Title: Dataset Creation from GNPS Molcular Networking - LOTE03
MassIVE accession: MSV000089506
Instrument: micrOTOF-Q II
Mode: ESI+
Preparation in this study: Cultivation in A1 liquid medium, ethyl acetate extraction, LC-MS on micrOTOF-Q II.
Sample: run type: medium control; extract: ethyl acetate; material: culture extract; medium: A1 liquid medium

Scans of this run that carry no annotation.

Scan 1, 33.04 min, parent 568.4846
ProductMz: 551.4582, 327.2042, 552.4594, 313.3112, 568.4810, 357.3366, 553.4681, 463.4070, 328.2055, 507.4271, 283.1753, 133.0876, 358.3407, 314.3161
Relative: 999, 408, 335, 222, 221, 167, 61, 60, 60, 53, 48, 46, 40, 37

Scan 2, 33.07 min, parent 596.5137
ProductMz: 596.5108, 551.4528, 327.2025, 313.3227, 552.4681, 283.1667, 351.1427, 580.2951, 540.2300, 288.1841, 422.2795, 593.2924, 538.2444, 594.3272
Relative: 999, 235, 133, 125, 49, 42, 38, 37, 34, 32, 32, 32, 32, 27

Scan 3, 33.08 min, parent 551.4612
ProductMz: 298.3454, 507.4314, 299.3495, 283.1799, 327.2204, 296.3349, 311.2961, 548.5997, 508.4238, 273.1311, 329.1649, 300.3479, 377.1700, 549.3614
Relative: 999, 521, 395, 237, 225, 191, 186, 173, 165, 134, 119, 114, 101, 98

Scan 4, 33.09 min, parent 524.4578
ProductMz: 507.4305, 283.1781, 508.4298, 313.3121, 357.3357, 463.4039, 509.4404, 133.0888, 284.1837, 311.2996, 314.3146, 524.4554, 419.3750, 358.3479
Relative: 999, 341, 238, 197, 88, 70, 67, 61, 49, 46, 44, 42, 37, 25

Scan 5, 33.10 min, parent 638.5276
ProductMz: 621.5002, 638.5269, 622.5048, 371.2305, 339.3307, 383.3532, 623.5051, 340.3375, 577.4672, 372.2385, 133.0894, 384.3565, 533.4478, 327.2048
Relative: 999, 755, 393, 321, 153, 94, 77, 51, 45, 40, 39, 35, 35, 33

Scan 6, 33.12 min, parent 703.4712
ProductMz: 701.5601, 700.5667, 683.5233, 684.5261, 313.3074, 369.3746, 590.4352, 655.3795, 686.5312, 561.3813, 685.5020, 359.1995, 599.3362, 648.3717
Relative: 999, 773, 325, 283, 261, 248, 245, 197, 194, 169, 165, 156, 150, 146

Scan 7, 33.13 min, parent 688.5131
ProductMz: 688.5120, 685.5659, 686.6036, 668.5125, 686.9095
Relative: 999, 39, 27, 18, 17

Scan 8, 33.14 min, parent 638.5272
ProductMz: 621.5013, 638.5280, 622.5032, 371.2307, 339.3261, 383.3551, 623.5021, 340.3326, 309.1880, 577.4745, 372.2360, 327.2025, 95.0852, 533.4460
Relative: 999, 688, 410, 283, 167, 113, 93, 42, 39, 32, 32, 32, 30, 29

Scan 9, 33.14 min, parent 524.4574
ProductMz: 507.4329, 283.1774, 508.4333, 313.3150, 357.3383, 509.4341, 463.4030, 284.1844, 419.3787, 524.4605, 133.0882, 314.3153, 464.4106, 358.3394
Relative: 999, 493, 287, 211, 93, 81, 68, 59, 53, 53, 48, 29, 21, 17

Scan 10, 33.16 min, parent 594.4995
ProductMz: 577.4741, 578.4749, 327.2057, 594.4985, 339.3264, 383.3560, 579.4781, 328.2118, 133.0902, 533.4496, 283.1779, 384.3571, 340.3321, 489.4186
Relative: 999, 377, 327, 259, 153, 121, 93, 54, 53, 52, 41, 39, 37, 35

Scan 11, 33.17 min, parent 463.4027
ProductMz: 419.3801, 133.0895, 283.2785, 461.3922, 251.1205, 109.1113, 331.2020, 379.2995, 432.3676, 446.1893, 310.2251, 406.3619, 428.2980, 111.1225
Relative: 999, 940, 584, 525, 415, 381, 364, 355, 339, 330, 322, 322, 322, 296

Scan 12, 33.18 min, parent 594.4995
ProductMz: 577.4737, 578.4747, 327.2049, 594.5000, 339.3276, 383.3546, 579.4783, 328.2113, 489.4196, 384.3596, 340.3346, 133.0887, 533.4500, 295.2966
Relative: 999, 391, 388, 272, 155, 123, 76, 57, 48, 45, 39, 39, 37, 34

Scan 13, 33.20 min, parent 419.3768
ProductMz: 345.2232, 96.0437, 289.1609, 402.3318, 277.2119, 375.3511, 332.2625, 285.2600, 365.3234, 403.2947, 380.1333, 417.3112, 98.0938, 285.1636
Relative: 999, 770, 688, 688, 590, 557, 541, 524, 524, 524, 458, 426, 410, 410

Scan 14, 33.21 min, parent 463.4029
ProductMz: 419.4114, 461.3998, 368.3146, 355.7125, 461.2492, 362.1502, 356.2425, 446.4106, 350.2534, 376.3180, 390.3200, 253.1006, 409.2012, 351.2871
Relative: 999, 544, 495, 485, 475, 425, 386, 386, 366, 366, 366, 346, 326, 316

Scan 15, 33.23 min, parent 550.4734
ProductMz: 533.4483, 283.1761, 534.4523, 339.3266, 383.3527, 550.4732, 284.1834, 133.0876, 535.4551, 489.4186, 445.3922, 111.1168, 109.1005, 340.3300
Relative: 999, 462, 287, 167, 88, 70, 67, 59, 54, 42, 41, 37, 32, 30

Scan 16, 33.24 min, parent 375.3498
ProductMz: 297.2458, 291.1687, 133.0857, 276.1889, 317.1969, 344.2542, 357.2865, 329.2181, 108.0741, 247.1375, 264.1519, 283.2474, 130.0561, 373.2380
Relative: 999, 476, 367, 299, 285, 265, 265, 251, 231, 231, 231, 224, 217, 190

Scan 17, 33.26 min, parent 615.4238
ProductMz: 615.4285, 371.2284, 613.5265, 415.2548, 597.4625, 596.5115, 595.4790, 327.2003, 416.2708, 467.3824, 612.5306, 355.2140, 599.4695, 283.1746
Relative: 999, 45, 45, 42, 42, 36, 35, 31, 24, 22, 16, 15, 13, 12

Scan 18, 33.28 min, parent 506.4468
ProductMz: 489.4208, 490.4263, 339.3276, 133.0903, 383.3633, 445.3836, 491.4144, 95.0818, 109.1023, 111.1164, 97.0996, 446.4043, 295.3059, 504.4258
Relative: 999, 281, 105, 104, 73, 63, 48, 41, 37, 34, 34, 33, 28, 22

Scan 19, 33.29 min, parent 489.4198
ProductMz: 487.3729, 489.4157, 289.1331, 401.2559, 391.3354, 486.3861, 445.2241, 378.3215, 472.2176, 309.2703, 111.0654, 109.1114, 315.1485, 376.2841
Relative: 999, 800, 300, 245, 189, 189, 178, 175, 175, 171, 164, 157, 154, 154

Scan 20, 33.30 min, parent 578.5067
ProductMz: 578.5094, 533.4435, 534.4568, 283.1743, 339.3265, 284.1873, 535.4531, 285.2803, 476.2843, 576.3577, 383.3286, 406.2989, 367.2722, 508.2770
Relative: 999, 402, 218, 117, 81, 73, 59, 52, 52, 44, 41, 37, 35, 33

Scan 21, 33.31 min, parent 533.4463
ProductMz: 489.4120, 490.4136, 531.4066, 530.4537, 514.3450, 383.3348, 445.3918, 295.2804, 332.2091, 377.2755, 298.0837, 254.0916, 331.2010, 327.1332
Relative: 999, 581, 472, 271, 143, 125, 123, 120, 120, 117, 115, 112, 112, 110

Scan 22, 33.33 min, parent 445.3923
ProductMz: 443.3439, 442.4161, 272.1812, 359.1524, 415.4126, 109.1047, 297.1329, 95.0898, 120.0914, 257.1101, 426.3651, 327.1462, 312.1766, 340.4036
Relative: 999, 330, 276, 239, 218, 207, 207, 202, 202, 202, 202, 197, 191, 191

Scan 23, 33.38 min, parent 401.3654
ProductMz: 399.3136, 399.2050, 384.4265, 332.2214, 95.0843, 302.1881, 130.1640, 384.2127, 300.1581, 383.3069, 316.1559, 275.1946, 331.2222, 277.2164
Relative: 999, 780, 438, 412, 394, 377, 351, 351, 316, 316, 307, 298, 298, 289

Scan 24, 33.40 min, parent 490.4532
ProductMz: 488.3928, 487.4053, 256.1636, 298.1291, 457.3147, 432.2124, 303.1839, 107.0414, 284.2415, 370.2586, 97.1078, 362.0589, 445.4042, 111.0325
Relative: 999, 298, 231, 222, 209, 204, 200, 195, 191, 182, 178, 173, 173, 164

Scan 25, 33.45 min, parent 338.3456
ProductMz: 338.3448, 256.2617, 102.0976, 257.2743, 281.1322, 336.2859, 322.1680, 282.1126, 320.2443, 256.0450
Relative: 999, 113, 11, 11, 10, 9, 7, 6, 6, 5

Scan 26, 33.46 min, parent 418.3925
ProductMz: 416.3194, 297.2448, 107.0810, 337.2532, 277.2470, 299.2690, 402.3455, 295.2291, 264.1707, 318.3201, 375.2093, 387.2148, 401.3767, 109.0953
Relative: 999, 526, 399, 335, 330, 250, 244, 234, 218, 218, 218, 218, 213, 207

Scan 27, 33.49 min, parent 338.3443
ProductMz: 338.3436, 256.2622, 257.2660, 102.0896, 336.2771
Relative: 999, 113, 26, 11, 6

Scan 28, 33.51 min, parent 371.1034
ProductMz: 369.4247, 107.0702, 369.3130, 275.2723, 311.2535, 368.4097, 355.2411, 285.1428, 117.0851, 276.2576, 364.1987, 273.1443, 342.1809, 294.2292
Relative: 999, 746, 487, 331, 249, 239, 219, 195, 190, 190, 180, 166, 161, 151

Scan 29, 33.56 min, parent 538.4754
ProductMz: 329.3055, 327.2007, 330.3113, 538.4701, 535.4897, 536.5400, 536.4327, 521.4389, 285.2757, 387.3523, 271.2663, 283.1750, 522.4700, 463.4273
Relative: 999, 399, 304, 296, 282, 276, 222, 191, 187, 154, 134, 122, 111, 97

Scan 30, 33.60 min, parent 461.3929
ProductMz: 445.3976, 446.3957, 311.2982, 459.3223, 444.3577, 428.3229, 373.2374, 415.2910, 312.3111, 430.2852, 274.1121, 356.2205, 315.1841, 399.2386
Relative: 999, 470, 420, 340, 142, 134, 123, 102, 87, 87, 85, 84, 82, 82

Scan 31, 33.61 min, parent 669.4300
ProductMz: 303.1458, 359.2164, 289.1341, 613.3704, 288.1273, 304.1502, 290.1433, 360.2197, 614.3707, 305.1676, 612.3666, 615.3779, 667.4403, 611.3430
Relative: 999, 930, 841, 601, 298, 290, 256, 251, 229, 162, 110, 109, 99, 91

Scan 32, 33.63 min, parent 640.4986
ProductMz: 640.5054, 595.4893, 621.5003, 371.2329, 638.5214, 596.4798, 622.4911, 313.3099, 623.4848, 357.3347, 399.2316, 372.2393, 383.3538, 339.3337
Relative: 999, 163, 134, 109, 83, 80, 77, 59, 51, 44, 44, 33, 20, 20

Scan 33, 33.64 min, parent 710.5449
ProductMz: 710.5490, 665.5238, 693.5037, 415.2651, 666.5336, 339.3311, 694.5353, 383.3401, 443.2633, 708.5256, 341.3418, 109.1053, 369.3806, 283.1881
Relative: 999, 50, 48, 39, 33, 24, 17, 17, 17, 15, 14, 13, 12, 11

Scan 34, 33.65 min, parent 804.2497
ProductMz: 341.3442, 371.1064, 307.0862, 455.1109, 381.1049, 308.0933, 369.3728, 456.1414, 382.1133, 265.0337, 283.2928, 399.3720, 325.0849, 383.0978
Relative: 999, 830, 696, 643, 587, 468, 430, 420, 365, 325, 307, 303, 266, 235

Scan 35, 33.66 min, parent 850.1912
ProductMz: 369.3748, 341.3391, 355.0646, 371.1222, 399.3436, 312.3257, 445.1199, 370.3844, 446.1314, 311.3532, 371.3900, 262.1971, 281.0377, 291.2342
Relative: 999, 599, 452, 448, 443, 422, 400, 344, 336, 310, 306, 267, 267, 267

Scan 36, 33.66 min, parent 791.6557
ProductMz: 369.3745, 311.3329, 427.4160, 370.3607, 312.3324, 117.0890, 341.3481, 305.2417, 543.4955, 428.4077, 292.2264, 562.4852, 282.7084, 445.4131
Relative: 999, 648, 346, 220, 166, 114, 112, 107, 104, 97, 91, 87, 83, 77

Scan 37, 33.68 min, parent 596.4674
ProductMz: 551.4584, 327.2040, 552.4641, 577.4676, 313.3124, 328.2135, 594.4881, 578.4857, 579.4664, 314.3147, 357.3407, 358.3389, 355.1933, 593.5798
Relative: 999, 679, 487, 471, 317, 277, 184, 181, 134, 132, 126, 115, 112, 103

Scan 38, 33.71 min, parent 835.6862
ProductMz: 283.3029, 341.3511, 399.3911, 369.3815, 320.2412, 342.3429, 719.4781, 457.4364, 400.4002, 349.2588, 117.0907, 373.0733, 425.3222, 545.3520
Relative: 999, 955, 535, 530, 473, 393, 354, 318, 305, 300, 296, 265, 252, 239

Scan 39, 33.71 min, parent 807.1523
ProductMz: 341.3460, 283.3015, 342.3588, 369.3722, 311.3440, 374.3149, 327.2767, 400.3877, 385.0978, 545.3530, 399.3844, 325.0954, 284.3075, 412.4004
Relative: 999, 405, 304, 235, 232, 215, 188, 181, 170, 152, 143, 134, 130, 130

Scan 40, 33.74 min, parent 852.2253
ProductMz: 371.0996, 372.1130, 355.0713, 373.1012, 299.0694, 429.0907, 430.0867, 446.1256, 445.1199, 300.0570, 281.0540, 301.0547, 297.0838, 357.0739
Relative: 999, 659, 651, 635, 590, 483, 413, 409, 284, 256, 243, 238, 223, 221

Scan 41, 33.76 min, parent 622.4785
ProductMz: 577.4722, 327.2021, 578.4783, 355.1963, 620.4728, 383.3527, 339.3175, 620.6141, 619.4155, 384.3461, 340.3299, 295.2973, 605.4683, 569.2384
Relative: 999, 749, 334, 294, 250, 229, 222, 206, 190, 152, 138, 124, 120, 118

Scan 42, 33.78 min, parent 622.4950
ProductMz: 622.4960, 577.4783, 327.2055, 578.4784, 339.3347, 620.6157, 355.1938, 620.4495, 383.3618, 384.3531, 619.4413, 328.2166, 609.4933, 340.3380
Relative: 999, 270, 145, 131, 66, 54, 48, 44, 37, 35, 35, 30, 26, 25

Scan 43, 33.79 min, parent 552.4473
ProductMz: 507.4305, 550.6335, 552.4546, 283.1769, 508.4381, 313.3098, 550.3984, 549.3679, 357.3504, 298.3527, 533.4266, 534.4476, 299.3648, 284.1671
Relative: 999, 857, 678, 311, 183, 158, 112, 69, 65, 59, 55, 53, 47, 46

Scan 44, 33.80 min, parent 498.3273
ProductMz: 427.2383, 443.2785, 441.2672, 483.3039, 288.1245, 425.2238, 428.2516, 496.4853, 289.1394, 444.2823, 442.2556, 426.2216, 313.1369, 481.3059
Relative: 999, 559, 529, 388, 339, 309, 271, 261, 251, 250, 192, 188, 169, 150

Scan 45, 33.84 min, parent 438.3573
ProductMz: 281.2130, 436.3893, 116.0544, 399.1672, 420.7253, 286.1084, 309.2269, 277.2224, 271.1413, 295.2432, 257.1046, 336.1487, 391.3361, 112.1134
Relative: 999, 979, 395, 323, 297, 282, 261, 256, 246, 231, 205, 205, 205, 184

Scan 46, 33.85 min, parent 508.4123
ProductMz: 463.4010, 464.4020, 506.4582, 489.4314, 357.3214, 111.1068, 505.4396, 379.2746, 313.3336, 445.2168, 491.4386, 465.3856, 358.3502, 283.2470
Relative: 999, 390, 366, 126, 85, 73, 71, 66, 64, 64, 64, 59, 58, 55

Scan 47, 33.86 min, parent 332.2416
ProductMz: 96.0424, 330.2243, 314.1944, 288.1743, 91.0490, 274.1890, 304.2034, 290.1783, 315.1946, 232.1010, 262.1489, 272.1216, 286.1516, 131.0695
Relative: 999, 329, 128, 124, 105, 96, 94, 87, 83, 75, 75, 71, 68, 66

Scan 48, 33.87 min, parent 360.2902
ProductMz: 96.0409, 303.1489, 358.2782, 288.1184, 305.1623, 304.1579, 290.1510, 110.0573, 275.1304, 316.2384, 333.1845, 346.2161, 99.0495, 342.2254
Relative: 999, 576, 280, 240, 234, 146, 125, 88, 81, 77, 76, 76, 74, 72

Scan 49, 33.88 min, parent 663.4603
ProductMz: 607.3999, 663.4606, 327.0782, 383.1391, 439.2069, 608.3995, 551.3381, 440.2090, 552.3293, 495.2673, 328.0714, 496.2765, 609.4034, 311.3069
Relative: 999, 963, 564, 532, 509, 370, 342, 190, 155, 148, 92, 84, 81, 70

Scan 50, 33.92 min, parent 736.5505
ProductMz: 369.3711, 736.5456, 311.3293, 734.4957, 370.3759, 663.4843, 299.0609, 426.3269, 496.2822, 385.3620, 664.4652, 427.4084, 383.1613, 401.0263
Relative: 999, 748, 630, 522, 492, 471, 456, 446, 405, 374, 374, 348, 282, 277

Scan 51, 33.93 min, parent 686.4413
ProductMz: 686.4470, 684.5717, 666.4835, 667.4940, 285.2948, 652.4713, 399.4009, 439.1977, 338.1931, 668.5878, 610.4442, 459.2984, 582.3561, 329.3061
Relative: 999, 217, 183, 123, 87, 75, 74, 67, 65, 64, 58, 57, 57, 54

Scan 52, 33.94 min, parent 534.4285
ProductMz: 489.3899, 383.3683, 490.4484, 531.3508, 339.3223, 298.1426, 382.8387, 451.8200, 484.3074, 463.2492, 532.4621, 452.3143, 512.8267, 491.4381
Relative: 999, 626, 576, 525, 500, 423, 390, 364, 364, 356, 356, 313, 279, 271

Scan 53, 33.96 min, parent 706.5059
ProductMz: 663.4588, 439.2071, 664.4640, 383.1386, 495.2768, 607.3965, 440.2111, 496.2617, 384.1425, 327.0845, 665.4547, 608.3834, 307.1164, 497.2687
Relative: 999, 648, 417, 371, 362, 172, 169, 162, 161, 133, 95, 87, 52, 46

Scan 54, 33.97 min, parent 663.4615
ProductMz: 663.4644, 607.3932, 383.1438, 439.2090, 327.0814, 608.4037, 551.3315, 495.2702, 384.1493, 440.2177, 609.3968, 328.0811, 552.3301, 307.1264
Relative: 999, 857, 574, 482, 468, 454, 285, 181, 132, 115, 112, 104, 92, 39

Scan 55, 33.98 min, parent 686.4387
ProductMz: 329.3083, 610.3996, 684.6227, 667.5013, 666.7131, 666.4156, 435.3577, 631.3757, 608.4257, 479.1791, 583.4001, 297.2619, 638.3858, 441.2264
Relative: 999, 589, 552, 514, 350, 298, 261, 253, 246, 239, 239, 224, 224, 216

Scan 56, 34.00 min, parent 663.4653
ProductMz: 663.4589, 607.4000, 383.1415, 608.3964, 327.0756, 439.2200, 551.3343, 440.2104, 552.3425, 495.2751, 384.1577, 307.1100, 553.3424, 385.1456
Relative: 999, 899, 738, 505, 415, 412, 331, 251, 206, 194, 143, 79, 73, 58

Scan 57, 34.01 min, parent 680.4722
ProductMz: 663.4604, 664.4679, 439.2087, 383.1468, 607.3960, 495.2712, 440.2105, 327.0787, 665.4633, 496.2757, 608.3947, 384.1489, 551.3347, 441.2110
Relative: 999, 537, 481, 335, 297, 245, 199, 153, 149, 120, 100, 94, 40, 26

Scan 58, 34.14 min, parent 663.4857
ProductMz: 607.3961, 383.1444, 327.0798, 608.3941, 439.2045, 551.3422, 440.2051, 495.2659, 384.1454, 496.2909, 552.3356, 609.3981, 553.3016, 327.2201
Relative: 999, 696, 469, 437, 400, 394, 176, 175, 106, 87, 85, 61, 50, 43

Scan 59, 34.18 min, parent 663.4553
ProductMz: 663.4609, 383.1421, 439.2101, 607.4003, 551.3259, 327.0861, 384.1387, 608.4020, 495.2694, 440.2123, 552.3439, 496.2752, 609.4196, 328.0912
Relative: 999, 854, 836, 730, 447, 422, 373, 307, 285, 194, 129, 105, 78, 73

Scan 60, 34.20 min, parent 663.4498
ProductMz: 607.3953, 439.2068, 383.1416, 327.0759, 608.4000, 551.3401, 384.1462, 440.2024, 495.2717, 385.1439, 609.3912, 496.2921, 552.3151, 608.6608
Relative: 999, 752, 701, 672, 410, 286, 208, 136, 125, 103, 93, 74, 60, 59

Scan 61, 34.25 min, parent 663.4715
ProductMz: 607.4040, 383.1363, 327.0835, 551.3358, 608.4048, 439.1984, 495.2625, 440.1963, 328.0832, 552.3340, 609.3961, 496.2676, 661.4861, 384.1302
Relative: 999, 580, 470, 420, 388, 356, 190, 145, 122, 109, 94, 65, 50, 47

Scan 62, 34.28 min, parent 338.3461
ProductMz: 338.3419, 303.2990, 321.3105, 322.3101, 107.1051, 163.1544, 283.2705, 279.3032, 97.1111, 114.0943, 109.0943, 150.1589, 265.2774, 303.8727
Relative: 999, 408, 356, 116, 69, 68, 62, 59, 53, 53, 48, 47, 47, 42

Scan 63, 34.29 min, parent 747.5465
ProductMz: 341.3446, 385.3627, 265.1531, 309.1815, 355.8127, 295.6874, 739.5306, 624.5333, 297.3304, 741.4995, 422.3378, 579.4587, 295.2992, 402.2978
Relative: 999, 518, 374, 305, 277, 266, 248, 220, 207, 174, 172, 169, 156, 151

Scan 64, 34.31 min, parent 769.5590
ProductMz: 341.3399, 309.1894, 386.3809, 761.5300, 769.5530, 397.2204, 378.2983, 385.3791, 317.7044, 545.8789, 449.7790, 763.5059, 357.3633, 399.2716
Relative: 999, 701, 591, 541, 491, 458, 436, 436, 375, 326, 315, 315, 298, 292

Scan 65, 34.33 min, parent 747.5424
ProductMz: 747.5443, 341.3439, 385.3730, 317.7109, 739.0293, 739.5269, 133.0885, 309.1959, 740.0142, 342.3502, 397.2467, 333.7730, 355.7950, 295.6932
Relative: 999, 972, 513, 417, 393, 366, 310, 265, 265, 256, 240, 222, 222, 221

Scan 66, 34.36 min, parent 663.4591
ProductMz: 663.4645, 607.3975, 383.1443, 327.0811, 551.3344, 439.2083, 608.3994, 384.1533, 609.3954, 440.2208, 495.2810, 552.3261, 328.0837, 496.2848
Relative: 999, 913, 550, 495, 407, 404, 361, 146, 124, 120, 119, 94, 83, 45

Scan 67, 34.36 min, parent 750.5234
ProductMz: 750.5270, 748.0597, 341.3438, 385.3743, 342.3539, 747.5452, 297.3138, 739.5184, 133.0897, 295.6943, 358.2730, 378.3079, 427.4283, 748.5430
Relative: 999, 987, 856, 678, 646, 571, 503, 447, 445, 416, 413, 314, 311, 301

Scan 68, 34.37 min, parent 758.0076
ProductMz: 385.3639, 369.3774, 97.0759, 262.1324, 341.3409, 547.3184, 109.0986, 311.3217, 718.6216, 96.0443, 301.7118, 407.3163, 467.2359, 419.3278
Relative: 999, 542, 476, 442, 380, 323, 309, 295, 276, 266, 257, 243, 233, 228

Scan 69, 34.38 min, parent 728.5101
ProductMz: 685.4359, 726.0357, 726.5323, 728.5146, 686.4456, 341.3382, 725.5291, 717.5205, 718.0257, 385.3683, 133.0903, 717.0140, 295.6960, 591.3721
Relative: 999, 934, 719, 569, 535, 519, 480, 420, 316, 294, 288, 189, 180, 179

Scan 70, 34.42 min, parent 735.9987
ProductMz: 735.9973, 311.3359, 341.3415, 369.3710, 312.3250, 309.1797, 262.1277, 663.4507, 733.5198, 427.4187, 133.0819, 297.3122, 388.2794, 306.1608
Relative: 999, 832, 808, 767, 512, 442, 401, 396, 366, 339, 277, 248, 248, 237

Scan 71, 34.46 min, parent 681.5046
ProductMz: 663.4591, 664.4581, 439.2096, 383.1431, 607.3979, 495.2709, 665.4575, 608.4007, 327.0822, 440.2119, 341.3414, 496.2766, 385.3723, 384.1494
Relative: 999, 518, 343, 261, 231, 220, 127, 108, 104, 103, 87, 72, 63, 59

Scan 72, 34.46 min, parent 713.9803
ProductMz: 262.1304, 353.2142, 341.3380, 711.4729, 699.5428, 385.3747, 388.2753, 306.1586, 328.1752, 579.3091, 705.4796, 284.1359, 366.2564, 309.1866
Relative: 999, 792, 785, 663, 650, 628, 584, 531, 506, 418, 377, 364, 342, 336

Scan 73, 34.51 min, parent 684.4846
ProductMz: 682.0084, 341.3441, 385.3708, 684.4836, 673.4908, 682.5223, 664.4604, 355.8034, 309.1920, 133.0907, 397.2394, 342.3491, 681.4977, 547.3467
Relative: 999, 987, 944, 890, 782, 654, 582, 535, 532, 484, 432, 404, 384, 377

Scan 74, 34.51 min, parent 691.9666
ProductMz: 341.3408, 284.1439, 262.1366, 309.1911, 691.9666, 397.2459, 465.3483, 407.3036, 349.2649, 291.2134, 117.0887, 306.1577, 283.3137, 311.3185
Relative: 999, 453, 345, 337, 286, 255, 240, 226, 211, 208, 198, 198, 194, 182

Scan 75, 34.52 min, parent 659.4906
ProductMz: 341.3421, 645.4567, 329.2613, 385.3689, 295.6950, 524.8326, 659.4818, 459.2897, 383.1455, 309.1985, 265.1649, 355.7916, 133.0874, 353.2185
Relative: 999, 725, 691, 586, 490, 472, 437, 429, 412, 408, 373, 366, 349, 333

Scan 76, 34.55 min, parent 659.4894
ProductMz: 341.3439, 385.3711, 133.0874, 645.4572, 309.1954, 659.4919, 355.7906, 650.9814, 651.4802, 295.6894, 353.2144, 265.1685, 297.3163, 397.2397
Relative: 999, 577, 482, 434, 409, 388, 376, 373, 355, 296, 267, 266, 261, 235

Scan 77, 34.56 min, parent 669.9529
ProductMz: 529.3853, 667.4509, 655.5264, 341.3464, 306.1591, 613.4054, 385.3634, 353.2231, 661.4634, 284.1359, 262.1292, 656.5290, 309.2044, 441.3059
Relative: 999, 925, 697, 500, 288, 263, 250, 238, 223, 215, 212, 197, 194, 189

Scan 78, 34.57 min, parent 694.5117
ProductMz: 692.4780, 694.5021, 341.3434, 675.4682, 133.0956, 447.2871, 367.3532, 679.5352, 563.3929, 425.3241, 498.3588, 311.3005, 603.4140, 271.1949
Relative: 999, 633, 587, 548, 539, 536, 463, 439, 421, 400, 388, 357, 306, 291

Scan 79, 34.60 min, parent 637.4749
ProductMz: 341.3432, 385.3655, 309.1961, 133.0905, 342.3438, 377.2042, 353.2260, 386.3709, 628.9539, 635.4237, 591.3746, 117.0820, 337.3133, 111.1168
Relative: 999, 988, 764, 677, 557, 465, 458, 458, 456, 390, 381, 372, 336, 334

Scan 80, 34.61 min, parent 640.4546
ProductMz: 341.3431, 385.3731, 133.0886, 342.3415, 309.1873, 353.2151, 377.2142, 386.3689, 283.1706, 333.1913, 421.2517, 265.1671, 276.1631, 623.5023
Relative: 999, 603, 507, 413, 395, 309, 288, 286, 268, 262, 238, 224, 224, 200

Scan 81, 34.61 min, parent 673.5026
ProductMz: 529.3865, 655.5092, 530.3829, 369.3668, 670.5544, 671.5699, 309.2098, 657.5370, 459.3037, 291.2259, 656.5301, 662.4174, 311.3321, 335.2562
Relative: 999, 863, 377, 300, 208, 201, 193, 181, 166, 161, 161, 132, 125, 112

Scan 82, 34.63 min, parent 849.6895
ProductMz: 369.3673, 311.3255, 427.4007, 370.3812, 428.4110, 389.2555, 543.5383, 659.5534, 399.3575, 312.2679, 311.7457, 445.4017, 545.3694, 799.4669
Relative: 999, 675, 340, 284, 274, 211, 184, 169, 156, 148, 146, 143, 143, 133

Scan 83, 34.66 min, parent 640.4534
ProductMz: 341.3421, 133.0914, 385.3692, 353.2190, 309.1952, 629.4588, 377.2098, 503.3236, 386.3733, 342.3448, 637.9847, 397.2486, 635.3969, 371.1059
Relative: 999, 601, 512, 399, 382, 356, 308, 281, 272, 268, 261, 237, 232, 228

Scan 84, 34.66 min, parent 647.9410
ProductMz: 645.5106, 385.3779, 357.0723, 341.3504, 265.1645, 338.2872, 309.1849, 262.1367, 438.3838, 523.2663, 133.0907, 631.4436, 353.2222, 359.0706
Relative: 999, 725, 389, 362, 309, 292, 278, 247, 241, 225, 212, 190, 179, 173

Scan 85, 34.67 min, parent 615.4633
ProductMz: 601.4203, 341.3424, 415.2537, 385.3775, 309.2029, 397.2453, 613.5092, 416.2574, 353.2273, 133.0909, 451.3394, 597.4783, 297.3290, 608.3774
Relative: 999, 713, 531, 496, 407, 338, 337, 275, 271, 248, 228, 217, 193, 190

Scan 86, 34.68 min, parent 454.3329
ProductMz: 454.3375, 325.1772, 326.1778, 327.1754, 452.4194, 292.1896, 372.2446, 274.1482, 293.1954, 116.0574, 300.1717, 437.2696, 328.2879, 384.3548
Relative: 999, 688, 141, 90, 68, 47, 41, 40, 32, 26, 24, 23, 22, 22

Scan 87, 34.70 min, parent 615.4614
ProductMz: 341.3421, 385.3700, 601.4249, 133.0877, 615.4609, 353.2162, 415.2603, 309.1942, 265.1649, 297.3162, 472.3042, 485.3158, 336.2581, 607.4461
Relative: 999, 943, 586, 577, 555, 465, 445, 441, 374, 350, 270, 252, 242, 241

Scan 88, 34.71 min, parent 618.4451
ProductMz: 601.4296, 341.3405, 342.3393, 309.2026, 603.4312, 385.3773, 133.0851, 451.3384, 616.4711, 602.4379, 333.1879, 421.2448, 117.0925, 615.4440
Relative: 999, 610, 481, 454, 453, 401, 304, 301, 266, 237, 226, 220, 216, 204

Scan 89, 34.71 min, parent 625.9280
ProductMz: 485.3585, 611.4924, 624.4097, 623.4237, 486.3495, 353.2138, 347.2520, 133.0988, 385.3649, 291.2255, 415.2646, 609.5085, 262.1163, 416.2603
Relative: 999, 300, 290, 236, 140, 128, 113, 88, 78, 70, 65, 61, 59, 58

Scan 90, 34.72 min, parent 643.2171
ProductMz: 355.0731, 371.1052, 356.0757, 372.1060, 299.0624, 373.1031, 445.1270, 357.0741, 429.0977, 285.0139, 430.0944, 281.0526, 297.0838, 359.0346
Relative: 999, 856, 426, 314, 278, 240, 230, 221, 181, 144, 126, 101, 96, 92

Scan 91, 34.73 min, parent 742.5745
ProductMz: 742.5789, 283.2649, 740.5942, 725.5472, 341.3365, 726.5479, 103.0386, 329.3093, 321.1647, 369.3740, 474.2881, 323.1687, 473.2779, 386.3549
Relative: 999, 162, 129, 114, 91, 59, 48, 45, 43, 40, 38, 36, 35, 34
